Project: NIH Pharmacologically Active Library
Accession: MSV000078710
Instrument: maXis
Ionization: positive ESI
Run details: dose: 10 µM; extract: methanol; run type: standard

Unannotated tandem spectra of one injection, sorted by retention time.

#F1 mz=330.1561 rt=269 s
MAIN PEAKS, 20-100%	166.076; 201.045; 165.069
OTHER PEAKS, 0-20%	203.043; 193.071; 202.047; 108.982; 109.061; 168.088; 156.059; 109.111; 183.987; 246.889; 103.013; 112.864; 131.083; 200.024; 297.206

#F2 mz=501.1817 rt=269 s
MAIN PEAKS, 20-100%	290.016; 184.160; 306.860; 144.074; 314.158; 276.696; 476.571; 232.937; 254.113; 370.136; 226.162; 235.017; 248.820; 251.177; 481.817; 173.068; 433.124; 436.203

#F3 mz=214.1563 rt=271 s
MAIN PEAKS, 20-100%	171.103; 156.077; 214.159; 172.108; 156.096; 104.874; 143.082; 191.073; 116.058; 110.996; 144.086; 184.109; 185.117; 159.069
OTHER PEAKS, 0-20%	138.953; 155.065; 96.938; 131.930

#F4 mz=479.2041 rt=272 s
MAIN PEAKS, 20-100%	266.152; 311.167; 246.105; 275.148; 294.149; 288.023; 288.118; 267.153; 193.105; 275.859; 191.080; 212.096; 321.151; 376.152; 238.124; 252.026; 268.161; 280.120

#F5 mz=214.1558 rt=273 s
MAIN PEAKS, 20-100%	171.105; 156.080; 214.156; 157.083; 125.937; 155.068; 184.117; 125.018; 115.899; 168.072; 172.112; 164.898; 170.093; 138.014; 183.102
OTHER PEAKS, 0-20%	158.102; 181.085; 172.089

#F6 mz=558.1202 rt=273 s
MAIN PEAKS, 20-100%	125.002; 126.008; 140.999; 153.925; 185.120; 172.042; 175.083; 242.041; 117.968; 137.016; 210.020; 280.013; 445.228; 121.073; 278.018; 156.026; 211.014; 212.025

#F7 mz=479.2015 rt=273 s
MAIN PEAKS, 20-100%	266.154; 250.171; 161.094; 321.157; 463.916; 392.860; 173.097; 171.084; 241.119; 109.059; 386.287; 213.117; 237.127; 267.151; 251.142; 368.899; 180.088; 197.096

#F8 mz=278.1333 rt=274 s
MAIN PEAKS, 20-100%	107.083; 51.940; 188.168; 108.086; 177.071; 256.887; 177.133; 133.060; 183.909; 235.945; 145.096; 194.037; 204.169; 244.036; 216.943; 147.980; 149.020; 90.049

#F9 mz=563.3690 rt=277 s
MAIN PEAKS, 20-100%	263.052; 429.300; 202.121; 265.167; 342.897; 432.829; 272.169; 464.933; 440.979; 250.172; 434.006; 197.963; 226.078; 240.961; 523.055; 561.350; 265.093; 238.023

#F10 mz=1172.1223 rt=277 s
MAIN PEAKS, 20-100%	251.124
OTHER PEAKS, 0-20%	250.186; 804.380; 855.156; 239.197; 244.089; 252.133; 684.810; 913.858; 944.999; 308.113; 1023.934; 169.941; 555.039; 88.015; 125.857; 680.670; 1024.685

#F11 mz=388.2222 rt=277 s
MAIN PEAKS, 20-100%	149.026; 190.139; 195.081; 311.873; 314.946; 59.077; 289.051; 211.017; 215.152; 282.875; 112.966; 169.090; 284.126; 310.907; 189.991; 247.152; 47.057; 386.249

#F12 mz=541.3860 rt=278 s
MAIN PEAKS, 20-100%	395.484; 157.100; 117.101; 396.470; 461.048; 339.416; 188.985; 150.095; 445.014; 203.025; 264.944; 201.013; 250.162; 366.042; 277.909; 166.030; 238.957; 308.941
